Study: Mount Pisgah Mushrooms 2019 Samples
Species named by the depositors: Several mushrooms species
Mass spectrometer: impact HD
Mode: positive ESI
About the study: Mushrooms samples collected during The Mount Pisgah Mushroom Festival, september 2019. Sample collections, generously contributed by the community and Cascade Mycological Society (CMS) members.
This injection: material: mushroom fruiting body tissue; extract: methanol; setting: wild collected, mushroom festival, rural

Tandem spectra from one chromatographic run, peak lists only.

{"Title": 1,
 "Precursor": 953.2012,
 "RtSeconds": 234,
 "peakList": [[567.091, 100], [593.107, 93], [594.111, 37], [568.094, 32], [245.029, 17], [407.070, 16], [365.056, 14], [391.075, 14], [147.022, 14], [595.115, 13], [339.078, 12], [355.073, 12], [365.091, 11], [405.054, 11], [433.086, 11], [431.068, 10], [569.097, 10], [903.160, 10], [337.060, 10], [121.004, 9], [175.019, 9], [363.078, 8], [497.083, 7], [389.057, 7], [366.058, 6], [329.053, 6], [189.035, 6], [904.162, 6], [523.059, 5], [340.076, 5], [935.181, 5], [434.088, 5], [392.079, 5], [387.096, 5], [338.066, 5], [432.076, 4]]}

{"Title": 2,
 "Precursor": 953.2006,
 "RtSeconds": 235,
 "peakList": [[593.107, 100], [567.090, 85], [594.111, 38], [568.094, 29], [147.021, 16], [245.030, 12], [365.093, 12], [355.074, 11], [365.059, 10], [407.071, 10], [405.055, 9], [339.076, 9], [433.087, 9], [595.115, 9], [431.070, 8], [329.054, 8], [391.073, 8], [363.076, 8], [569.097, 8], [903.167, 7], [387.099, 6], [121.004, 6], [449.082, 5], [904.164, 5], [337.061, 4], [175.018, 4], [935.191, 4], [268.996, 4], [475.093, 4], [189.035, 4], [361.086, 4], [471.068, 4], [497.079, 4]]}

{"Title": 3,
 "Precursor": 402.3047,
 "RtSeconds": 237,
 "peakList": [[188.088, 100], [131.025, 47], [184.150, 36], [402.305, 30], [189.092, 11], [202.105, 6], [198.167, 5], [385.277, 5], [185.154, 5], [103.028, 4], [127.088, 4], [132.030, 3]]}

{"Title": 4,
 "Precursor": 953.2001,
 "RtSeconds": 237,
 "peakList": [[593.107, 100], [594.110, 39], [567.091, 16], [365.093, 12], [329.056, 11], [245.030, 11], [405.053, 10], [147.022, 9], [391.072, 9], [595.113, 8], [433.085, 8], [363.077, 7], [471.066, 7], [568.093, 6], [903.161, 6], [449.082, 4], [175.018, 4], [339.075, 4], [431.069, 4], [366.095, 3], [475.098, 3], [407.069, 3], [189.035, 3], [121.004, 3], [365.057, 3]]}

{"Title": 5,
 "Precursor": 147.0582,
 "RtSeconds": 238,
 "peakList": [[90.989, 100], [91.027, 49], [103.027, 19], [115.028, 16], [77.009, 15], [128.030, 12], [105.017, 10], [145.054, 7], [123.990, 6], [91.993, 5], [78.017, 5], [105.042, 4], [89.008, 4], [95.022, 4], [79.025, 4], [65.008, 4], [62.996, 3], [127.034, 3]]}

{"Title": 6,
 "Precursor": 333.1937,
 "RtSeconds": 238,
 "peakList": [[203.089, 100], [331.179, 29], [171.060, 21], [215.089, 16], [315.184, 14], [333.193, 14], [229.108, 11], [161.075, 11], [145.044, 10], [251.163, 10], [204.093, 10], [269.175, 10], [267.162, 9], [157.079, 8], [285.172, 7], [131.062, 7], [159.098, 7], [109.076, 6], [160.068, 6], [95.058, 6], [209.117, 6], [227.125, 6], [143.062, 5], [121.076, 5], [188.063, 5], [287.188, 5], [173.112, 5], [313.172, 4], [213.110, 4], [169.083, 4], [211.132, 4], [175.091, 4], [205.102, 4], [147.092, 4], [199.093, 4], [133.074, 3]]}

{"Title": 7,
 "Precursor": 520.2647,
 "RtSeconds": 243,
 "peakList": [[335.249, 100], [336.250, 17], [517.311, 17], [369.184, 14], [387.197, 12], [518.310, 12], [147.021, 12], [109.075, 10], [93.042, 9], [243.196, 8], [247.071, 7], [213.038, 7], [261.205, 6], [81.041, 6], [353.224, 6], [131.063, 6], [121.077, 6], [415.087, 5], [388.202, 5], [184.057, 5], [229.056, 5], [149.109, 5], [245.031, 5], [119.060, 5], [133.076, 5], [339.079, 5], [379.072, 4], [173.110, 4], [189.035, 4], [159.098, 4], [187.131, 4], [370.192, 4], [365.161, 4], [381.090, 4], [68.964, 4], [157.084, 4]]}

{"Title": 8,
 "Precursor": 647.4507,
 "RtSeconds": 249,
 "peakList": [[335.209, 100], [336.213, 22], [317.198, 16], [318.201, 3]]}

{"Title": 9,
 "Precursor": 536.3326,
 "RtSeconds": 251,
 "peakList": [[184.054, 100], [104.080, 18], [518.320, 17], [185.057, 7], [519.323, 5], [124.975, 4], [86.068, 4]]}

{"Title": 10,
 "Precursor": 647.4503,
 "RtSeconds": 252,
 "peakList": [[335.209, 100], [336.213, 23], [317.198, 14], [644.259, 4], [333.192, 4], [318.202, 3]]}

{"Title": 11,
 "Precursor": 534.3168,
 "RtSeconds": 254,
 "peakList": [[184.054, 100], [104.080, 17], [534.316, 11], [277.164, 9], [124.976, 5], [86.067, 5], [518.319, 4], [185.057, 4]]}

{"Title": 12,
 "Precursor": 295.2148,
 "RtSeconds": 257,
 "peakList": [[151.089, 100], [95.022, 17], [95.058, 15], [109.074, 11], [81.041, 10], [277.205, 10], [93.042, 9], [133.077, 8], [91.026, 8], [152.092, 7], [107.058, 7], [119.062, 7], [131.061, 7], [105.043, 6], [121.077, 6], [161.112, 6], [135.093, 6], [83.056, 5], [177.106, 5], [79.024, 5], [147.096, 4], [163.092, 4], [145.077, 4], [81.004, 4], [165.107, 4], [159.097, 4], [139.089, 4], [161.074, 4], [179.123, 3], [111.056, 3], [123.056, 3]]}

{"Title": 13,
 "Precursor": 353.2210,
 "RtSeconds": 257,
 "peakList": [[353.220, 100], [335.208, 67], [167.086, 47], [351.203, 45], [107.059, 22], [336.215, 19], [95.059, 15], [257.091, 14], [247.069, 13], [229.058, 13], [135.094, 12], [119.057, 12], [277.208, 11], [151.089, 11], [133.077, 11], [109.075, 11], [131.062, 11], [221.067, 11], [105.043, 10], [161.113, 10], [287.185, 10], [235.085, 10], [145.080, 9], [239.075, 9], [185.116, 9], [149.072, 9], [159.094, 9], [211.048, 9], [259.191, 8], [137.072, 8], [225.090, 8], [93.041, 8], [175.129, 8], [165.073, 8], [169.080, 8], [79.025, 7]]}

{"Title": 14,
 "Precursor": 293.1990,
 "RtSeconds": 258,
 "peakList": [[151.090, 100], [95.021, 12], [93.042, 12], [91.027, 8], [152.093, 8], [81.040, 8], [95.058, 7], [133.079, 7], [177.108, 6], [119.061, 6], [145.078, 6], [105.043, 6], [79.025, 5], [147.094, 5], [293.200, 5], [165.105, 5], [131.061, 5], [107.059, 5], [107.024, 5], [121.076, 5], [277.205, 4], [81.005, 4], [117.042, 4], [109.075, 4], [137.072, 4], [161.109, 3], [159.096, 3], [149.075, 3]]}

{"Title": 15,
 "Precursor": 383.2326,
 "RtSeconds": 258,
 "peakList": [[365.220, 100], [383.234, 85], [99.016, 41], [333.196, 11], [366.225, 11], [143.063, 8], [183.097, 7], [81.042, 7], [197.115, 6], [145.078, 5], [149.072, 5], [259.157, 5], [159.095, 5], [247.071, 5], [131.062, 5], [239.163, 5], [109.074, 5], [171.096, 5], [107.064, 4], [381.232, 4], [197.030, 4], [147.093, 4], [195.083, 4], [163.096, 4], [121.075, 4], [241.181, 4], [167.088, 4], [348.294, 4], [95.056, 4], [121.040, 4], [147.026, 4], [135.092, 4], [213.139, 4], [315.183, 4], [351.174, 4], [239.080, 3]]}

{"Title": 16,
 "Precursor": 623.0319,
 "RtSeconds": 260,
 "peakList": [[623.032, 100], [540.003, 77], [477.986, 32], [558.016, 28], [393.963, 20], [475.990, 15], [455.985, 14], [415.967, 12], [413.971, 10], [331.943, 10], [541.007, 9], [351.952, 6], [351.204, 5], [457.976, 5], [289.932, 4], [287.934, 4]]}

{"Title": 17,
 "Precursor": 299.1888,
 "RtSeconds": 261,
 "peakList": [[145.078, 100], [299.189, 43], [146.082, 11], [197.114, 11], [169.080, 9], [284.166, 8], [131.062, 7], [147.094, 7], [171.097, 5], [130.053, 4], [121.076, 4], [185.113, 3], [157.080, 3], [105.043, 3]]}

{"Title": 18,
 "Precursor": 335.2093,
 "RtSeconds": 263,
 "peakList": [[335.209, 100], [333.193, 32], [107.058, 27], [95.057, 19], [161.111, 14], [229.057, 13], [139.088, 12], [145.077, 12], [317.194, 11], [99.053, 11], [173.112, 10], [123.087, 10], [135.094, 10], [199.133, 10], [147.096, 10], [149.073, 9], [105.043, 9], [121.078, 9], [83.057, 8], [81.038, 8], [197.116, 7], [111.052, 7], [93.041, 7], [269.175, 7], [136.905, 6], [225.150, 6], [160.098, 6], [243.196, 6], [91.025, 6], [135.055, 6], [189.108, 6], [177.109, 6], [171.100, 6], [159.094, 6], [97.038, 5], [69.003, 5]]}

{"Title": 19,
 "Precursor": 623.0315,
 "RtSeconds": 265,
 "peakList": [[623.032, 100], [540.004, 82], [477.985, 29], [558.015, 26], [475.989, 20], [455.982, 17], [393.965, 15], [415.967, 11], [413.970, 10], [541.007, 9], [331.943, 8], [351.952, 6], [289.931, 5], [457.976, 5]]}

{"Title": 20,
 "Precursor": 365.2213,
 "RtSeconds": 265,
 "peakList": [[365.221, 100], [119.025, 8], [105.043, 7], [265.134, 7], [183.097, 7], [161.113, 6], [171.097, 6], [363.207, 6], [93.041, 6], [269.159, 6], [81.039, 6], [95.057, 5], [119.063, 5], [317.162, 5], [195.082, 5], [277.201, 5], [253.108, 5], [123.091, 5], [107.059, 5], [121.079, 5], [147.093, 5], [109.076, 4], [86.067, 4], [143.061, 4], [145.078, 4], [175.093, 4]]}

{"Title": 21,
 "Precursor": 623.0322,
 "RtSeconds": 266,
 "peakList": [[623.032, 100], [540.004, 85], [477.985, 32], [558.016, 27], [475.990, 19], [393.963, 18], [455.981, 17], [415.966, 12], [413.971, 10], [331.944, 9], [541.004, 8], [351.951, 7], [289.931, 7], [621.421, 6], [290.914, 4], [457.979, 4]]}

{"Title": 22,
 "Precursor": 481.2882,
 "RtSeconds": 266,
 "peakList": [[481.288, 100], [479.259, 2], [337.060, 1], [203.018, 1], [121.002, 1], [184.056, 1], [297.230, 1], [369.188, 1], [381.052, 1], [163.021, 1], [245.028, 1], [315.157, 1], [120.055, 1], [351.172, 1], [287.048, 1], [166.065, 1], [338.064, 1], [319.018, 1], [301.206, 1], [365.058, 1], [133.077, 1], [165.138, 1]]}

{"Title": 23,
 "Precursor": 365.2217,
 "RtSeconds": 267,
 "peakList": [[365.221, 100], [285.170, 43], [131.061, 37], [333.165, 35], [171.096, 35], [283.160, 33], [182.090, 32], [143.064, 31], [249.164, 31], [93.042, 27], [135.058, 26], [241.179, 25], [133.081, 25], [209.115, 25], [161.110, 24], [211.133, 24], [121.006, 22], [363.207, 22], [95.059, 21], [169.067, 21], [213.114, 21], [347.140, 21], [363.287, 21], [109.075, 20], [197.111, 20], [170.083, 19], [351.181, 19], [156.085, 19], [269.172, 18]]}

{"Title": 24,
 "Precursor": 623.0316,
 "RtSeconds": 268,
 "peakList": [[623.031, 100], [540.004, 85], [477.987, 33], [558.014, 27], [393.964, 17], [455.982, 17], [475.990, 15], [415.966, 12], [413.970, 10], [331.946, 9], [541.010, 8], [351.951, 7], [353.946, 5], [289.931, 5], [457.978, 5], [395.961, 4], [478.984, 4]]}

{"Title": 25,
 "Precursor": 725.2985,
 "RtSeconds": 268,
 "peakList": [[339.077, 100], [365.058, 91], [327.187, 76], [337.061, 68], [531.160, 61], [245.030, 44], [689.279, 42], [175.019, 38], [707.287, 36], [345.198, 34], [328.188, 31], [301.203, 30], [407.072, 29], [121.004, 29], [513.151, 29], [708.287, 27], [340.082, 24], [309.174, 23], [369.196, 20], [335.210, 20], [690.281, 19], [363.075, 19], [532.168, 18], [366.060, 17], [259.192, 16], [203.088, 16], [338.070, 16], [227.018, 15], [277.202, 15], [163.019, 14], [389.059, 14], [299.189, 13], [159.096, 12], [176.022, 11], [283.189, 11], [367.239, 11]]}

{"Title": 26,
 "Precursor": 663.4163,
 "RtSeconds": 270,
 "peakList": [[369.187, 100], [351.176, 71], [335.209, 34], [337.264, 24], [663.414, 21], [370.190, 19], [333.164, 15], [352.180, 14], [387.197, 13], [336.214, 9], [247.071, 9], [338.267, 7], [349.189, 7], [229.060, 7], [261.089, 6], [231.075, 5], [211.048, 5], [243.075, 4], [371.193, 4], [357.192, 4], [213.064, 4], [225.065, 3], [269.092, 3], [348.212, 3], [334.167, 3], [388.199, 3]]}

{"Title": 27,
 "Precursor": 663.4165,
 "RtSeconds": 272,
 "peakList": [[369.186, 100], [351.176, 73], [335.210, 34], [663.413, 23], [333.164, 20], [370.190, 20], [387.197, 16], [352.179, 16], [269.092, 13], [371.201, 10], [337.264, 9], [287.106, 8], [349.224, 8], [336.214, 8], [285.089, 7], [353.190, 7], [349.190, 6], [255.076, 6], [273.086, 6], [251.080, 6], [267.076, 5], [334.167, 3], [388.202, 3]]}

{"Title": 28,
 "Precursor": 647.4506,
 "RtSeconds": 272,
 "peakList": [[335.209, 100], [336.213, 22], [337.224, 14]]}

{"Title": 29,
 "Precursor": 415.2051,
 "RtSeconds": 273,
 "peakList": [[119.060, 100], [135.057, 17], [120.064, 12], [107.059, 12], [91.026, 5], [133.040, 3]]}

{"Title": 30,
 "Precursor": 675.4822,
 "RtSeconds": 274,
 "peakList": [[349.226, 100], [317.198, 24], [350.229, 23], [367.236, 8], [318.201, 5], [319.214, 4], [369.185, 3], [351.231, 3]]}

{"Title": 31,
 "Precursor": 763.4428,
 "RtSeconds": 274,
 "peakList": [[437.189, 100], [438.192, 26], [437.246, 11], [365.057, 8], [451.225, 8], [339.076, 7], [335.210, 6], [453.167, 6], [337.263, 6], [439.194, 5], [337.062, 4], [726.297, 4], [449.081, 3], [245.029, 3], [369.192, 3], [725.302, 3], [175.019, 3], [438.250, 3]]}

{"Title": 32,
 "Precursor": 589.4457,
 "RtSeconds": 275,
 "peakList": [[277.203, 100], [335.210, 27], [259.190, 24], [278.206, 23], [295.215, 19], [161.111, 18], [231.196, 10], [336.209, 10], [95.058, 10], [175.128, 9], [147.094, 9], [241.179, 8], [151.089, 8], [157.066, 8], [165.105, 7], [133.078, 7], [105.043, 7], [81.042, 7], [571.436, 7], [145.079, 7], [279.180, 7], [107.059, 6], [149.110, 6], [121.076, 6], [109.075, 6], [163.125, 6], [171.093, 6], [179.123, 6], [193.103, 6], [91.027, 6], [185.112, 6], [135.094, 5], [83.056, 5], [93.042, 5], [399.319, 5], [173.113, 5]]}

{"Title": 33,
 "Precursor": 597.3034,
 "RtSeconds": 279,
 "peakList": [[337.264, 100], [338.267, 27], [154.989, 16], [263.224, 7], [98.957, 6], [173.001, 5], [261.023, 5], [95.058, 4], [335.065, 4], [109.075, 3], [339.271, 3]]}

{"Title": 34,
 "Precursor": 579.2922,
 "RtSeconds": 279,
 "peakList": [[154.989, 100], [337.264, 49], [263.223, 22], [98.957, 18], [245.212, 13], [338.269, 12], [95.058, 10], [109.075, 9], [317.054, 8], [81.041, 7], [264.226, 6], [473.194, 6], [161.113, 6], [123.092, 6], [149.110, 5], [147.095, 5], [135.094, 4], [121.077, 4], [137.110, 4], [155.991, 4], [335.211, 4], [163.126, 4], [243.011, 3]]}

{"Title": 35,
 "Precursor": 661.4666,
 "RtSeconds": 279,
 "peakList": [[335.210, 100], [349.226, 40], [336.213, 22], [350.229, 10]]}

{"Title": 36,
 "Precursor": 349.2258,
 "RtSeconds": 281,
 "peakList": [[349.225, 100], [331.215, 17], [333.165, 4], [308.247, 3], [317.195, 3], [81.042, 2], [190.142, 2], [347.174, 2], [135.093, 2], [136.086, 2], [285.088, 2], [105.043, 2], [208.113, 2], [107.059, 2], [331.945, 1], [154.922, 1], [155.015, 1], [100.997, 1], [332.216, 1], [177.143, 1], [185.037, 1], [221.075, 1], [121.079, 1], [133.078, 1], [161.073, 1], [246.096, 1], [221.115, 1], [299.190, 1], [117.039, 1], [188.049, 1], [201.044, 1], [257.091, 1], [134.073, 1], [173.111, 1], [261.209, 1], [215.038, 1]]}

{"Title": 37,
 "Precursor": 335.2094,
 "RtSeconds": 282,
 "peakList": [[335.209, 100], [137.037, 18], [333.196, 18], [95.058, 14], [109.075, 14], [149.043, 12], [123.090, 11], [121.079, 10], [81.040, 10], [195.102, 10], [171.095, 9], [159.096, 9], [333.158, 8], [192.937, 8], [147.091, 8], [131.062, 8], [150.042, 7], [157.078, 7], [165.067, 7], [175.128, 7], [290.927, 7], [210.950, 7], [315.187, 7], [255.200, 7], [315.149, 6], [151.089, 6], [135.094, 6], [133.076, 6], [105.011, 6], [151.052, 6], [161.111, 6], [107.059, 6], [294.229, 6], [319.216, 5], [161.080, 5], [143.065, 5]]}

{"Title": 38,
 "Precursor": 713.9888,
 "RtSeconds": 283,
 "peakList": [[282.169, 100], [182.098, 26], [283.172, 18], [354.267, 15], [142.064, 9], [545.384, 9], [409.275, 9], [241.164, 7], [439.323, 7], [269.172, 7], [409.777, 6], [472.828, 6], [211.127, 6], [545.886, 5], [473.326, 5], [318.217, 4], [355.270, 4]]}

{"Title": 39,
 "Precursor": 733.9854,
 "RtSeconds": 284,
 "peakList": [[282.169, 100], [233.111, 44], [381.254, 33], [283.172, 19], [378.191, 17], [224.148, 8], [241.165, 7], [409.273, 7], [545.384, 7], [360.182, 6], [354.266, 5], [234.114, 5], [182.098, 4], [409.776, 4], [142.063, 4], [393.255, 3], [379.195, 3]]}

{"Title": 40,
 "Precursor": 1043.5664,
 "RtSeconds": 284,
 "peakList": [[337.264, 100], [522.280, 61], [504.269, 24], [338.268, 22], [523.283, 17], [263.224, 17], [417.235, 14], [106.024, 11], [154.989, 9], [350.260, 9], [505.272, 6], [260.040, 5], [88.011, 5], [173.001, 5], [245.212, 4], [264.227, 3], [418.238, 3], [524.287, 3], [339.271, 3]]}
